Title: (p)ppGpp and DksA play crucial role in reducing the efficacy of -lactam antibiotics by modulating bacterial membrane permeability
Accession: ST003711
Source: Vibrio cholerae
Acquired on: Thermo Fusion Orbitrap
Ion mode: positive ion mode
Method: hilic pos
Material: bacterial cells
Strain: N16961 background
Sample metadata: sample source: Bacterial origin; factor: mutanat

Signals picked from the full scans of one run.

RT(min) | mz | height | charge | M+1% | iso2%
7.93 | 272.8079 | 4.5e3 | - | - | -
7.93 | 288.7739 | 4.5e3 | - | - | -
7.93 | 552.6610 | 4.3e3 | - | - | -
7.93 | 538.7317 | 4.3e3 | - | - | -
7.96 | 368.7224 | 1.1e4 | - | - | -
7.96 | 292.7980 | 8.5e3 | - | - | -
7.96 | 187.1264 | 7.5e3 | - | - | -
7.96 | 370.7198 | 6.4e3 | - | - | -
7.96 | 312.7616 | 5.2e3 | - | - | -
7.96 | 528.6819 | 5.1e3 | - | - | -
7.96 | 300.8117 | 4.8e3 | - | - | -
7.96 | 226.1590 | 4.7e3 | - | - | -
7.96 | 360.8139 | 4.4e3 | - | - | -
7.99 | 112.0506 | 1.1e4 | - | - | -
7.99 | 304.7427 | 8.7e3 | - | - | -
7.99 | 297.0583 | 8.2e3 | - | - | -
7.99 | 290.2771 | 6.7e3 | - | - | -
7.99 | 103.1231 | 5.8e3 | - | - | -
7.99 | 236.8315 | 5.5e3 | - | - | -
7.99 | 594.6591 | 5.0e3 | - | - | -
8.02 | 286.7766 | 9.7e3 | - | - | -
8.02 | 263.2493 | 8.0e3 | - | - | -
8.02 | 86.0966 | 7.1e3 | - | - | -
8.02 | 360.7093 | 6.9e3 | - | - | -
8.02 | 306.7400 | 6.3e3 | - | - | -
8.02 | 392.7671 | 5.0e3 | - | - | -
8.02 | 127.0632 | 4.7e3 | - | - | -
8.02 | 108.0557 | 4.6e3 | - | - | -
8.05 | 234.8340 | 1.4e4 | - | - | -
8.05 | 468.6789 | 5.6e3 | - | - | -
8.05 | 430.7048 | 4.9e3 | - | - | -
8.05 | 492.7052 | 4.7e3 | - | - | -
8.05 | 554.7057 | 4.6e3 | - | - | -
8.08 | 215.2230 | 1.8e4 | - | - | -
8.08 | 195.1228 | 7.1e3 | - | - | -
8.08 | 133.1336 | 6.9e3 | - | - | -
8.08 | 86.0602 | 6.2e3 | - | - | -
8.08 | 104.0788 | 5.4e3 | - | - | -
8.08 | 204.2264 | 5.2e3 | - | - | -
8.08 | 518.5848 | 4.7e3 | - | - | -
8.08 | 308.7717 | 4.2e3 | - | - | -
8.08 | 452.6077 | 4.2e3 | - | - | -
8.08 | 542.6114 | 4.2e3 | - | - | -
8.11 | 494.7025 | 5.9e3 | - | - | -
8.13 | 81.0700 | 5.6e3 | - | - | -
8.16 | 83.0605 | 8.8e3 | - | - | -
8.16 | 518.7284 | 5.3e3 | - | - | -
8.16 | 274.2459 | 5.1e3 | - | - | -
8.16 | 570.4578 | 4.4e3 | - | - | -
8.19 | 484.2543 | 7.3e3 | - | - | -
8.19 | 392.2878 | 5.6e3 | - | - | -
8.22 | 358.7121 | 4.7e3 | - | - | -
8.22 | 642.5675 | 4.2e3 | - | - | -
8.25 | 263.2490 | 8.5e3 | - | - | -
8.25 | 378.6751 | 4.9e3 | - | - | -
8.28 | 344.7431 | 8.0e3 | - | - | -
8.28 | 351.3299 | 4.9e3 | - | - | -
8.31 | 276.8316 | 5.6e3 | - | - | -
8.31 | 408.7409 | 4.4e3 | - | - | -
8.34 | 221.1384 | 5.6e3 | - | - | -
8.34 | 428.0368 | 5.2e3 | - | - | -
8.34 | 392.6518 | 4.4e3 | - | - | -
8.34 | 418.6759 | 4.3e3 | - | - | -
8.37 | 290.8004 | 1.6e4 | - | - | -
8.37 | 310.7639 | 1.5e4 | - | - | -
8.37 | 228.8179 | 1.2e4 | - | - | -
8.37 | 302.7456 | 7.0e3 | - | - | -
8.37 | 410.7203 | 6.5e3 | - | - | -
8.37 | 312.9022 | 4.5e3 | - | - | -
8.37 | 684.5652 | 4.4e3 | - | - | -
8.37 | 466.6816 | 4.3e3 | - | - | -
8.37 | 478.6316 | 4.2e3 | - | - | -
8.40 | 277.2653 | 2.1e4 | - | - | -
8.40 | 250.8653 | 9.9e3 | - | - | -
8.40 | 346.7405 | 6.1e3 | - | - | -
8.40 | 124.0244 | 5.2e3 | - | - | -
8.40 | 127.0867 | 4.3e3 | - | - | -
8.43 | 360.9779 | 7.2e3 | - | - | -
8.43 | 195.1226 | 6.3e3 | - | - | -
8.43 | 442.6550 | 6.2e3 | - | - | -
8.43 | 376.7879 | 4.6e3 | - | - | -
8.46 | 291.2166 | 4.1e4 | - | - | -
8.46 | 355.0115 | 4.2e3 | - | - | -
8.49 | 74.0966 | 3.3e4 | - | - | -
8.49 | 130.0863 | 2.6e4 | - | - | -
8.49 | 118.0864 | 1.5e4 | - | - | -
8.49 | 255.2319 | 5.1e3 | - | - | -
8.49 | 142.1339 | 4.3e3 | - | - | -
8.52 | 71.0857 | 1.4e4 | - | - | -
8.52 | 128.0707 | 1.1e4 | - | - | -
8.52 | 280.9832 | 8.9e3 | - | - | -
8.52 | 296.9572 | 8.5e3 | - | - | -
8.52 | 126.0550 | 5.2e3 | - | - | -
8.52 | 251.9811 | 4.3e3 | - | - | -
8.55 | 130.0863 | 3.2e4 | - | - | -
8.55 | 214.8500 | 5.5e3 | - | - | -
8.55 | 310.9051 | 5.0e3 | - | - | -
8.55 | 97.1013 | 4.3e3 | - | - | -
8.55 | 340.6856 | 4.2e3 | - | - | -
8.58 | 102.0915 | 3.0e4 | - | - | -
